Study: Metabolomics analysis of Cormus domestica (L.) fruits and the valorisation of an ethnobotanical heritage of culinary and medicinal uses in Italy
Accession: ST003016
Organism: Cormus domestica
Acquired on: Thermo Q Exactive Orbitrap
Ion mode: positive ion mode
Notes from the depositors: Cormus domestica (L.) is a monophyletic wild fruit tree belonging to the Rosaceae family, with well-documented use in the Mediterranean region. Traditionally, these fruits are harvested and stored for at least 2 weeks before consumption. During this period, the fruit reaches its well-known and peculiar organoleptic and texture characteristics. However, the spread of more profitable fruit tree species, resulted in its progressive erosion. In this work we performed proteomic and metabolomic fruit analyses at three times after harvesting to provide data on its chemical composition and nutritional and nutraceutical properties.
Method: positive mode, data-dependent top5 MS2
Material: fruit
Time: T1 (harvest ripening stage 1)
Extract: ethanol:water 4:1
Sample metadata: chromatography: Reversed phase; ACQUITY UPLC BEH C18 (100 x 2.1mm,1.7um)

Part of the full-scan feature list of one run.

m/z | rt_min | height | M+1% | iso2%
495.3441 | 9.68 | 8.9e5 | - | -
275.1981 | 9.68 | 8.2e5 | - | -
191.1792 | 9.68 | 7.4e5 | - | -
318.2402 | 9.69 | 3.9e6 | 21 | -
296.2583 | 9.69 | 1.1e6 | - | -
311.2191 | 9.71 | 6.0e6 | - | -
279.1929 | 9.71 | 4.7e6 | 14 | -
257.2109 | 9.71 | 2.3e6 | - | -
303.1694 | 9.71 | 1.8e6 | - | -
235.1665 | 9.71 | 1.3e6 | - | -
171.0987 | 9.71 | 9.2e5 | - | -
157.0833 | 9.72 | 1.6e6 | - | -
265.1772 | 9.72 | 1.5e6 | - | -
379.2816 | 9.72 | 1.1e6 | - | -
305.2449 | 9.72 | 9.8e5 | - | -
298.2740 | 9.72 | 6.9e5 | - | -
313.2735 | 9.73 | 2.4e6 | 23 | -
299.2580 | 9.73 | 1.2e6 | - | -
281.2474 | 9.73 | 9.4e5 | - | -
467.3493 | 9.73 | 8.5e5 | - | -
425.2872 | 9.73 | 5.3e5 | - | -
320.2558 | 9.75 | 6.6e6 | 17 | -
280.2634 | 9.75 | 2.0e6 | - | -
214.2163 | 9.75 | 1.6e6 | - | -
265.2145 | 9.75 | 7.9e5 | - | -
290.2325 | 9.76 | 4.0e6 | - | -
310.2375 | 9.76 | 3.8e6 | - | -
291.1929 | 9.76 | 2.8e6 | 20 | -
231.1589 | 9.76 | 2.6e6 | - | -
342.3000 | 9.76 | 2.4e6 | - | -
104.1069 | 9.76 | 1.9e6 | - | -
345.2035 | 9.76 | 1.7e6 | - | -
107.0490 | 9.76 | 1.4e6 | - | -
255.2316 | 9.76 | 1.4e6 | - | -
139.1116 | 9.76 | 1.1e6 | - | -
318.2637 | 9.76 | 8.8e5 | - | -
228.2321 | 9.76 | 8.5e5 | - | -
121.1011 | 9.76 | 8.3e5 | - | -
419.3129 | 9.76 | 7.3e5 | - | -
391.2451 | 9.76 | 6.8e5 | - | -
369.2609 | 9.76 | 6.6e5 | - | -
407.2765 | 9.76 | 6.2e5 | - | -
361.2710 | 9.77 | 4.7e6 | 22 | -
283.1490 | 9.77 | 4.1e6 | - | -
305.1309 | 9.77 | 3.5e6 | - | -
339.2892 | 9.77 | 2.7e6 | - | -
434.2560 | 9.77 | 2.7e6 | 46 | -
349.2347 | 9.77 | 1.6e6 | 24 | -
412.2429 | 9.77 | 1.4e6 | - | -
255.1929 | 9.77 | 7.9e5 | - | -
500.2954 | 9.79 | 3.6e6 | 55 | -
478.2822 | 9.79 | 3.5e6 | - | -
456.2691 | 9.79 | 3.0e6 | - | -
453.7914 | 9.79 | 1.9e6 | - | -
431.7784 | 9.79 | 1.4e6 | - | -
107.0702 | 9.79 | 9.3e5 | - | -
495.3423 | 9.79 | 9.1e5 | - | -
522.3085 | 9.80 | 2.9e6 | 62 | -
519.8307 | 9.80 | 2.6e6 | 64 | -
544.3215 | 9.80 | 2.5e6 | - | -
566.3346 | 9.80 | 2.2e6 | - | -
541.8439 | 9.80 | 2.2e6 | - | -
588.3475 | 9.80 | 2.2e6 | - | -
564.3588 | 9.80 | 1.3e6 | - | -
479.2992 | 9.80 | 7.3e5 | - | -
608.3848 | 9.80 | 6.9e5 | - | -
111.1167 | 9.81 | 5.0e6 | - | -
304.2481 | 9.81 | 4.7e6 | - | -
287.2216 | 9.81 | 3.0e6 | - | -
439.3392 | 9.81 | 1.1e6 | - | -
523.3255 | 9.81 | 7.9e5 | - | -
313.2347 | 9.82 | 3.0e6 | 22 | -
300.2897 | 9.82 | 9.5e5 | - | -
307.2607 | 9.82 | 8.5e5 | - | -
209.1898 | 9.82 | 7.0e5 | - | -
277.2161 | 9.84 | 6.5e6 | 18 | -
357.2609 | 9.84 | 4.1e6 | - | -
339.1905 | 9.84 | 2.9e6 | - | -
315.1565 | 9.84 | 2.5e6 | - | -
335.2189 | 9.84 | 2.3e6 | - | -
493.3286 | 9.84 | 2.1e6 | 38 | -
393.2609 | 9.84 | 1.5e6 | 22 | -
309.2422 | 9.84 | 1.5e6 | - | -
185.1144 | 9.84 | 1.4e6 | - | -
379.1789 | 9.84 | 8.6e5 | - | -
365.1999 | 9.84 | 8.1e5 | - | -
143.0701 | 9.84 | 7.2e5 | - | -
463.3389 | 9.84 | 6.7e5 | - | -
103.1310 | 9.84 | 6.2e5 | - | -
341.2061 | 9.85 | 6.8e6 | 21 | -
381.1946 | 9.85 | 1.9e6 | - | -
341.1452 | 9.85 | 1.6e6 | - | -
367.2155 | 9.85 | 1.5e6 | - | -
263.1980 | 9.85 | 1.3e6 | - | -
409.1934 | 9.85 | 9.5e5 | - | -
241.2159 | 9.85 | 7.9e5 | - | -
320.2556 | 9.86 | 3.1e6 | - | -
401.2870 | 9.86 | 2.7e6 | - | -
113.0959 | 9.86 | 7.7e5 | - | -
551.3186 | 9.88 | 5.9e6 | 34 | -
419.2401 | 9.88 | 4.0e6 | 23 | -
311.1261 | 9.88 | 3.2e6 | - | -
312.2531 | 9.88 | 2.9e6 | - | -
183.1015 | 9.88 | 1.9e6 | - | -
395.2766 | 9.88 | 1.9e6 | - | -
375.2141 | 9.88 | 1.7e6 | - | -
445.3135 | 9.88 | 1.3e6 | - | -
226.1587 | 9.88 | 1.2e6 | - | -
333.1823 | 9.88 | 6.7e5 | - | -
261.1307 | 9.88 | 6.3e5 | - | -
253.2157 | 9.88 | 5.2e5 | - | -
463.2662 | 9.89 | 6.0e6 | 28 | -
595.3446 | 9.89 | 5.9e6 | 32 | -
329.1592 | 9.89 | 4.9e6 | - | -
441.1882 | 9.89 | 4.1e6 | - | -
462.3056 | 9.89 | 3.8e6 | - | -
458.3108 | 9.89 | 7.2e5 | - | -
301.2149 | 9.89 | 6.5e5 | - | -
507.2925 | 9.90 | 6.0e6 | 26 | -
639.3708 | 9.90 | 5.9e6 | 33 | -
683.3972 | 9.90 | 4.5e6 | 38 | -
121.0646 | 9.90 | 2.3e6 | - | -
634.4157 | 9.90 | 2.3e6 | 41 | -
546.3630 | 9.90 | 1.8e6 | 33 | -
502.3371 | 9.90 | 1.8e6 | - | -
339.2526 | 9.90 | 1.6e6 | - | -
151.0162 | 9.90 | 5.7e5 | - | -
727.4236 | 9.92 | 3.6e6 | 35 | -
371.3265 | 9.92 | 3.4e6 | - | -
397.2193 | 9.92 | 3.2e6 | - | -
771.4495 | 9.92 | 2.5e6 | - | -
678.4418 | 9.92 | 1.9e6 | - | -
590.3895 | 9.92 | 1.9e6 | 31 | -
722.4681 | 9.92 | 1.5e6 | - | -
104.1068 | 9.92 | 1.0e6 | - | -
766.4945 | 9.92 | 9.9e5 | - | -
165.0910 | 9.92 | 9.4e5 | - | -
435.3076 | 9.92 | 6.8e5 | - | -
472.3627 | 9.93 | 4.4e6 | - | -
419.2319 | 9.93 | 4.1e6 | - | -
353.2660 | 9.93 | 4.0e6 | - | -
441.2455 | 9.93 | 3.0e6 | - | -
351.2504 | 9.93 | 2.8e6 | 20 | -
271.1538 | 9.93 | 2.5e6 | - | -
291.1930 | 9.93 | 2.2e6 | - | -
335.2555 | 9.93 | 2.0e6 | - | -
438.7680 | 9.93 | 1.5e6 | - | -
815.4762 | 9.93 | 1.4e6 | - | -
463.7599 | 9.93 | 1.2e6 | - | -
416.7548 | 9.93 | 1.1e6 | - | -
313.2734 | 9.93 | 9.3e5 | - | -
393.2975 | 9.93 | 5.9e5 | - | -
509.2873 | 9.94 | 3.9e6 | - | -
465.2609 | 9.94 | 3.0e6 | - | -
553.3135 | 9.96 | 5.4e6 | - | -
255.1426 | 9.96 | 5.2e6 | - | -
560.4144 | 9.96 | 2.7e6 | - | -
597.3394 | 9.97 | 6.6e6 | 32 | -
641.3654 | 9.97 | 5.9e6 | 35 | -
324.2530 | 9.97 | 5.3e6 | - | -
107.0490 | 9.97 | 5.1e6 | - | -
195.1014 | 9.97 | 2.5e6 | - | -
365.2081 | 9.98 | 6.4e6 | 42 | -
387.2211 | 9.98 | 4.6e6 | 35 | -
74.3787 | 9.98 | 4.1e6 | - | -
685.3919 | 9.98 | 3.7e6 | 41 | -
74.3775 | 9.98 | 3.4e6 | - | -
729.4183 | 9.98 | 3.3e6 | 46 | -
79.0752 | 9.98 | 3.1e6 | - | -
79.2706 | 9.98 | 2.8e6 | - | -
79.2692 | 9.98 | 2.6e6 | - | -
73.8281 | 9.98 | 2.2e6 | - | -
91.4609 | 9.98 | 2.1e6 | - | -
73.8269 | 9.98 | 1.6e6 | - | -
78.7200 | 9.98 | 1.3e6 | - | -
78.7186 | 9.98 | 1.2e6 | - | -
74.4889 | 9.98 | 1.1e6 | - | -
377.1910 | 9.98 | 8.4e5 | - | -
467.2912 | 9.99 | 6.3e6 | - | -
423.2652 | 9.99 | 4.8e6 | - | -
884.5931 | 9.99 | 4.2e6 | - | -
823.5406 | 9.99 | 4.1e6 | - | -
489.3041 | 9.99 | 4.1e6 | - | -
409.2343 | 9.99 | 3.8e6 | - | -
442.8005 | 9.99 | 3.0e6 | - | -
933.5750 | 9.99 | 2.8e6 | - | -
773.4441 | 9.99 | 2.4e6 | - | -
407.2876 | 9.99 | 2.1e6 | 51 | -
293.2086 | 9.99 | 1.9e6 | - | -
511.3174 | 9.99 | 1.8e6 | - | -
84.1624 | 9.99 | 1.6e6 | - | -
817.4705 | 9.99 | 1.5e6 | - | -
84.1609 | 9.99 | 1.4e6 | - | -
465.3156 | 9.99 | 1.4e6 | - | -
465.2417 | 9.99 | 1.4e6 | - | -
421.2161 | 9.99 | 1.0e6 | - | -
402.2107 | 9.99 | 6.5e5 | - | -
522.3084 | 10.00 | 6.3e6 | 61 | -
519.8307 | 10.00 | 4.2e6 | 73 | -
429.3005 | 10.00 | 4.0e6 | 45 | -
